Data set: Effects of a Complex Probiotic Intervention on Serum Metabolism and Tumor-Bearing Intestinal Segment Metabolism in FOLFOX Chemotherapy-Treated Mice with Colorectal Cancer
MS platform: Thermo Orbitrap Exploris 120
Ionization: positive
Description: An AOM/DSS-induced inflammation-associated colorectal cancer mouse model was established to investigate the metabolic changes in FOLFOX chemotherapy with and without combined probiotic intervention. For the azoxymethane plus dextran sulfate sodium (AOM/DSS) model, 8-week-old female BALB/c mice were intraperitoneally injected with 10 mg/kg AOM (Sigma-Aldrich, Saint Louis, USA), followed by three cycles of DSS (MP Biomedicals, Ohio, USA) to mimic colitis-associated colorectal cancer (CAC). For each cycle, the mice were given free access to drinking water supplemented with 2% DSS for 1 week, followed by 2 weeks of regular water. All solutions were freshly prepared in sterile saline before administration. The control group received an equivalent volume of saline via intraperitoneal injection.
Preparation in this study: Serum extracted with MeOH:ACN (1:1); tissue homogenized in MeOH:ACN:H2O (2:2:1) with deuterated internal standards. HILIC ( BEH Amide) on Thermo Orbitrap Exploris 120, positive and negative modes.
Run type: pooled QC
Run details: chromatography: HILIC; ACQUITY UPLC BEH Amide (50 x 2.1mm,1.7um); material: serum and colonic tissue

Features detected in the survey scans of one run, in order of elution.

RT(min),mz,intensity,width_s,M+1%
2.42,104.992,3.5e5,15,-
2.42,512.299,3.1e5,3,-
2.43,188.176,1.5e6,32,12
2.43,256.140,1.4e6,7,-
2.43,498.283,1.2e6,3,21
2.43,217.097,6.7e5,3,-
2.43,118.122,5.7e5,4,-
2.43,159.168,5.1e5,32,-
2.43,300.180,4.2e5,3,-
2.43,225.085,2.9e5,3,-
2.43,127.091,2.5e5,5,-
2.43,493.281,2.4e5,5,-
2.44,601.335,3.0e6,3,31
2.44,170.081,2.8e6,4,8
2.44,623.317,2.0e6,3,27
2.44,639.291,1.2e6,3,-
2.44,205.104,1.2e6,3,-
2.44,72.081,1.1e6,12,-
2.44,219.080,9.9e5,4,-
2.44,563.336,8.4e5,3,-
2.44,432.395,7.1e5,3,-
2.44,618.361,5.0e5,3,-
2.44,90.055,4.2e5,37,-
2.44,145.072,3.7e5,3,-
2.44,652.418,3.7e5,3,-
2.44,133.072,3.0e5,3,-
2.44,127.104,2.8e5,5,-
2.45,766.414,2.2e6,3,-
2.45,90.091,1.2e6,5,-
2.45,210.050,1.2e6,3,-
2.45,175.001,8.4e5,9,-
2.45,442.270,7.9e5,3,-
2.45,256.097,7.2e5,3,-
2.45,359.265,7.0e5,3,-
2.45,412.209,5.3e5,9,-
2.45,159.028,4.8e5,11,-
2.45,398.230,4.7e5,3,-
2.45,111.016,4.5e5,11,-
2.45,391.093,4.4e5,3,-
2.45,599.319,3.9e5,3,-
2.45,185.128,3.9e5,10,-
2.45,434.411,3.7e5,5,-
2.45,314.181,3.5e5,3,-
2.45,270.059,3.3e5,3,-
2.45,156.077,3.2e5,10,-
2.45,256.129,3.1e5,5,-
2.45,384.141,3.0e5,3,-
2.45,156.149,2.9e5,17,-
2.45,316.259,2.8e5,3,-
2.45,301.150,2.7e5,3,-
2.45,286.036,2.6e5,3,-
2.45,386.203,2.5e5,3,-
2.46,244.154,3.6e6,4,12
2.46,103.054,2.2e6,3,9
2.46,369.112,1.8e6,3,24
2.46,410.410,1.7e6,3,23
2.46,283.129,1.4e6,3,-
2.46,149.060,1.4e6,3,-
2.46,248.077,9.5e5,4,-
2.46,518.213,8.9e5,3,-
2.46,131.049,7.7e5,3,-
2.46,371.124,7.5e5,3,-
2.46,264.054,7.3e5,3,-
2.46,167.083,6.9e5,4,-
2.46,624.387,6.8e5,5,30
2.46,226.024,6.5e5,3,-
2.46,373.281,5.5e5,3,-
2.46,134.032,5.3e5,11,-
2.46,332.181,5.3e5,3,-
2.46,150.006,4.3e5,6,-
2.46,394.161,4.2e5,3,-
2.46,190.086,4.2e5,4,-
2.46,282.027,4.0e5,3,-
2.46,286.089,4.0e5,7,-
2.46,345.213,4.0e5,3,-
2.46,147.113,3.5e5,9,-
2.46,118.065,3.3e5,5,-
2.46,289.103,3.2e5,3,-
2.46,420.090,3.0e5,6,-
2.46,370.137,2.6e5,3,-
2.47,585.340,2.7e6,3,-
2.47,567.190,2.1e6,3,-
2.47,205.061,1.8e6,13,-
2.47,589.172,1.6e6,3,-
2.47,146.165,1.1e6,11,-
2.47,605.146,9.7e5,3,-
2.47,85.076,9.7e5,11,-
2.47,410.189,9.5e5,3,-
2.47,738.382,6.0e5,3,-
2.47,750.419,5.9e5,3,-
2.47,128.095,5.6e5,8,-
2.47,116.070,4.9e5,39,-
2.47,153.054,4.8e5,4,-
2.47,225.123,4.7e5,9,-
2.47,220.108,4.6e5,13,-
2.47,607.321,4.6e5,3,-
2.47,191.081,4.1e5,8,-
2.47,153.041,4.1e5,3,-
2.47,114.091,3.4e5,8,-
2.47,159.113,3.3e5,11,-
2.47,395.142,3.3e5,3,-
2.47,204.159,3.2e5,3,-
2.47,326.207,3.2e5,5,-
2.47,358.036,3.0e5,5,-
2.47,342.152,2.9e5,3,-
2.47,328.063,2.8e5,5,-
2.48,158.117,2.9e6,3,-
2.48,274.212,1.6e6,5,-
2.48,555.293,1.2e6,3,-
2.48,215.139,1.2e6,4,-
2.48,314.207,9.9e5,4,-
2.48,573.303,8.0e5,3,-
2.48,192.102,6.9e5,3,-
2.48,595.285,6.3e5,3,-
2.48,636.387,5.3e5,4,-
2.48,112.062,5.2e5,21,-
2.48,320.175,4.5e5,3,-
2.48,358.208,4.0e5,3,-
2.50,408.395,9.4e5,4,37
2.50,335.128,8.9e5,4,-
2.50,337.140,5.1e5,5,-
2.50,359.229,4.9e5,6,-
2.50,228.027,4.8e5,7,-
2.50,482.066,2.9e5,4,-
2.50,360.177,2.8e5,3,-
2.51,223.108,3.2e6,3,13
2.51,559.324,2.7e6,3,-
2.51,332.101,2.0e6,3,-
2.51,198.974,1.7e6,3,-
2.51,173.081,1.7e6,3,-
2.51,342.169,1.5e6,4,17
2.51,170.060,1.4e6,3,-
2.51,316.127,1.4e6,3,-
2.51,85.028,1.2e6,3,-
2.51,254.136,1.1e6,4,-
2.51,255.119,1.1e6,5,-
2.51,133.099,1.0e6,4,-
2.51,85.030,9.4e5,3,-
2.51,384.395,9.4e5,3,-
2.51,345.187,9.0e5,3,-
2.51,581.306,9.0e5,3,-
2.51,173.128,7.6e5,3,-
2.51,270.110,6.9e5,3,-
2.51,326.192,5.9e5,3,-
2.51,214.093,5.8e5,5,-
2.51,71.049,5.4e5,3,-
2.51,271.097,5.1e5,3,-
2.51,304.044,4.7e5,7,-
2.51,352.977,4.4e5,3,-
2.51,144.081,4.3e5,3,-
2.51,230.070,4.2e5,5,-
2.51,252.101,4.1e5,4,-
2.51,450.245,3.9e5,4,-
2.51,426.029,3.8e5,3,-
2.51,416.261,3.7e5,3,-
2.51,244.001,3.7e5,6,-
2.51,365.078,3.3e5,3,-
2.51,374.139,3.1e5,3,-
2.51,419.279,2.7e5,3,-
2.51,266.088,2.5e5,15,-
2.51,236.124,2.5e5,5,-
2.51,338.148,2.4e5,5,-
2.51,376.154,2.4e5,5,-
2.52,264.126,1.7e6,3,-
2.52,146.060,1.5e6,3,-
2.52,290.196,1.5e6,3,-
2.52,192.065,1.4e6,3,-
2.52,207.080,1.2e6,3,-
2.52,159.092,1.2e6,3,-
2.52,320.127,1.1e6,4,-
2.52,214.948,1.0e6,3,-
2.52,237.160,1.0e6,3,-
2.52,446.203,7.0e5,3,-
2.52,176.065,5.1e5,5,-
2.52,90.119,4.8e5,4,-
2.52,444.318,4.8e5,3,-
2.52,256.117,4.8e5,3,-
2.52,349.100,4.3e5,3,-
2.52,248.043,4.2e5,4,-
2.52,398.204,4.0e5,5,-
2.52,633.356,3.9e5,3,-
2.52,230.922,3.5e5,3,-
2.52,313.037,3.3e5,6,-
2.52,373.256,3.2e5,3,-
2.52,174.055,3.2e5,3,-
2.52,258.054,3.1e5,8,-
2.52,231.091,3.0e5,4,-
2.52,275.010,2.9e5,5,-
2.52,376.269,2.9e5,5,-
2.52,375.224,2.6e5,3,-
2.52,429.270,2.6e5,7,-
2.52,136.118,2.6e5,3,-
2.52,390.933,2.6e5,3,-
2.53,242.100,3.7e6,3,-
2.53,221.095,1.4e6,3,-
2.53,202.107,1.3e6,3,-
2.53,142.134,1.3e6,5,-
2.53,74.071,1.1e6,4,-
2.53,430.265,1.0e6,3,-
2.53,322.107,9.4e5,2,-
2.53,403.143,5.8e5,3,-
2.53,382.379,5.8e5,3,-
2.53,184.097,5.0e5,2,-
2.53,182.081,4.9e5,3,-
2.53,203.150,4.4e5,4,-
2.53,125.107,4.3e5,10,-
2.53,300.191,4.1e5,7,-
2.53,100.095,2.5e5,9,-
2.53,446.259,2.5e5,3,-
2.53,330.202,2.4e5,7,-
2.54,86.098,5.5e5,7,-
2.54,98.975,3.1e5,17,-
2.54,230.138,3.0e5,5,-
2.54,373.182,2.9e5,3,-
2.55,349.233,2.6e6,3,-
2.55,247.176,1.9e6,3,-
2.55,191.150,1.3e6,3,-
2.55,302.111,1.2e6,3,-
2.55,318.085,8.6e5,4,-
2.55,205.166,6.2e5,3,-
2.55,292.198,5.7e5,3,-
2.55,299.091,3.6e5,3,-
2.56,144.102,2.1e6,3,-
2.56,216.054,1.8e6,3,-
2.56,119.083,1.7e6,3,-
2.56,266.204,1.5e6,2,-
2.56,200.077,1.4e6,3,-
2.56,130.086,6.3e5,4,-
2.56,165.098,5.2e5,3,-
2.56,216.170,4.9e5,3,-
2.58,222.183,1.1e6,3,-
2.58,365.207,9.6e5,3,-
2.58,247.202,9.6e5,3,-
2.59,423.287,3.8e5,6,-
2.61,104.598,2.7e5,5,-
2.62,394.114,1.1e6,3,-
2.62,132.108,4.4e5,3,-
2.62,411.049,4.2e5,3,-
2.62,326.192,3.4e5,2,-
2.62,416.261,3.2e5,2,-
2.62,767.461,2.9e5,4,-
2.62,162.076,2.8e5,3,-
2.62,389.262,2.4e5,3,-
2.62,490.186,2.4e5,3,-
2.63,243.183,1.4e6,5,19
2.63,205.044,6.6e5,7,-
2.63,221.018,4.1e5,8,-
2.63,296.218,3.8e5,3,-
2.63,397.271,3.7e5,7,30
2.63,307.122,3.2e5,7,-
2.63,427.023,3.2e5,3,-
2.63,378.137,2.8e5,3,-
2.63,277.101,2.5e5,5,-
2.64,665.305,4.4e5,3,-
2.64,232.103,2.8e5,3,-
2.65,236.074,4.8e5,6,-
2.65,237.091,4.4e5,3,-
2.66,328.152,8.2e5,3,-
2.66,294.145,5.9e5,3,-
2.66,168.025,4.2e5,9,-
2.66,223.084,3.1e5,7,-
2.67,179.005,1.2e6,3,-
2.67,158.067,4.4e5,6,-
2.67,506.278,2.6e5,3,-
2.69,104.103,3.2e6,3,-
2.69,148.114,1.1e6,12,-
2.69,247.111,1.1e6,4,-
2.69,260.197,1.0e6,5,13
2.69,399.271,3.3e5,5,-
2.69,147.118,2.6e5,13,-
2.69,265.077,2.5e5,4,-
2.70,279.134,7.3e5,3,-
2.70,104.134,6.3e5,3,-
2.70,253.118,6.0e5,3,-
2.70,191.081,4.1e5,3,-
2.70,663.290,3.1e5,2,-
2.71,232.049,2.0e6,4,16
2.71,141.113,2.0e6,6,6
2.71,230.139,1.9e6,3,-
2.71,337.056,1.9e6,3,-
2.71,89.035,1.7e6,6,-
2.71,321.079,1.4e6,3,-
2.71,248.026,9.8e5,4,-
2.71,254.031,9.6e5,5,16
2.71,194.022,8.3e5,4,-
2.71,229.032,7.3e5,3,-
2.71,322.055,7.1e5,7,-
2.71,359.037,7.0e5,3,-
2.71,151.058,6.8e5,3,-
2.71,343.061,6.5e5,3,-
2.71,102.055,5.8e5,5,-
2.71,307.044,4.4e5,6,-
2.71,270.059,4.0e5,3,-
2.71,107.967,3.8e5,7,-
2.71,176.139,3.8e5,7,-
2.71,180.049,3.7e5,3,-
2.71,384.068,3.2e5,3,-
2.71,323.075,3.1e5,3,-
2.71,199.101,3.1e5,8,-
2.71,265.999,2.9e5,3,-
2.71,291.070,2.8e5,7,-
2.71,213.054,2.8e5,3,-
2.71,196.023,2.8e5,6,-
2.71,257.005,2.6e5,4,-
2.71,285.982,2.5e5,4,-
2.71,354.106,2.5e5,3,-
2.71,288.203,2.4e5,5,-
2.72,219.136,3.7e6,3,-
2.72,240.120,3.0e6,3,-
2.72,362.086,1.9e6,3,19
2.72,435.270,1.6e6,3,-
2.72,159.065,1.5e6,3,-
2.72,85.030,1.1e6,3,-
2.72,256.094,1.1e6,7,14
2.72,158.012,1.1e6,9,-
2.72,470.130,9.8e5,3,-
2.72,321.238,9.1e5,3,-
2.72,345.250,5.7e5,4,-
2.72,268.113,4.6e5,3,-
2.72,1089.177,4.5e5,3,-
2.72,300.129,4.4e5,2,-
2.72,306.214,3.4e5,3,-
2.72,261.039,3.1e5,4,-
2.72,330.202,3.0e5,8,-
2.72,284.087,3.0e5,3,-
2.72,268.126,2.9e5,4,-
2.72,444.014,2.8e5,3,-
2.72,314.009,2.7e5,4,-
2.72,221.092,2.7e5,3,-
2.72,182.075,2.6e5,6,-
2.72,144.102,2.6e5,3,-
2.72,235.023,2.5e5,4,-
2.72,272.982,2.5e5,4,-
2.72,111.016,2.5e5,5,-
2.73,282.142,1.7e6,3,-
2.73,70.065,1.5e6,3,-
2.73,85.028,1.1e6,3,-
2.73,298.116,9.6e5,3,-
2.73,279.038,3.5e5,4,-
2.73,286.107,3.3e5,4,-
2.73,397.079,2.5e5,3,-
2.74,175.108,3.0e6,3,-
2.74,173.071,1.9e6,6,15
2.74,142.035,1.3e6,10,13
2.74,269.113,9.3e5,3,-
2.74,166.051,8.7e5,10,17
2.74,161.071,8.7e5,6,-
2.74,184.003,7.4e5,9,-
2.74,263.061,3.2e5,3,-
2.74,593.333,2.6e5,3,-
2.75,189.123,3.0e6,3,-
2.75,86.096,2.2e6,6,-
2.75,124.024,1.5e6,7,14
2.75,247.176,1.3e6,5,-
2.75,190.097,1.2e6,6,-
2.75,199.001,1.0e6,9,-
2.75,200.023,7.1e5,8,-
2.75,122.081,6.7e5,14,-
2.75,199.999,5.9e5,9,-
2.75,184.046,5.4e5,9,-
2.75,98.975,4.9e5,7,-
2.75,200.996,4.4e5,9,-
2.75,263.074,3.3e5,5,-
2.75,157.083,2.5e5,5,-
2.75,171.113,2.4e5,8,-
2.76,146.165,2.5e6,4,8
2.76,127.098,2.3e6,8,-
2.76,202.119,2.2e6,6,11
2.76,99.092,2.0e6,14,-
2.76,74.096,1.2e6,16,-
2.76,114.066,1.2e6,15,-
2.76,89.107,8.8e5,13,-
2.76,145.108,6.2e5,5,-
2.76,117.102,5.8e5,8,-
2.76,192.123,5.7e5,19,-
2.76,331.234,5.7e5,3,-
2.76,112.050,5.5e5,11,-
2.76,136.062,5.0e5,11,-
2.76,117.048,4.5e5,8,-
2.76,125.107,4.1e5,10,-
2.76,89.071,3.7e5,5,-
2.76,84.044,3.7e5,3,-
2.76,156.149,3.5e5,5,-
2.76,359.240,3.0e5,6,-
2.76,129.102,2.6e5,13,-
2.76,88.087,2.4e5,11,-
2.78,168.090,2.6e6,4,-
2.78,205.118,2.5e6,5,9
2.78,303.145,1.4e6,11,22
2.78,189.018,9.5e5,3,-
2.78,142.134,9.1e5,12,-
2.78,230.044,8.7e5,11,-
2.78,525.102,7.4e5,2,-
2.78,405.159,7.3e5,3,-
2.78,145.133,6.0e5,3,-
2.78,236.131,3.5e5,3,-
2.78,111.055,3.2e5,10,-
2.78,650.115,3.0e5,3,-
2.78,157.097,2.9e5,6,-
2.78,591.318,2.8e5,3,-
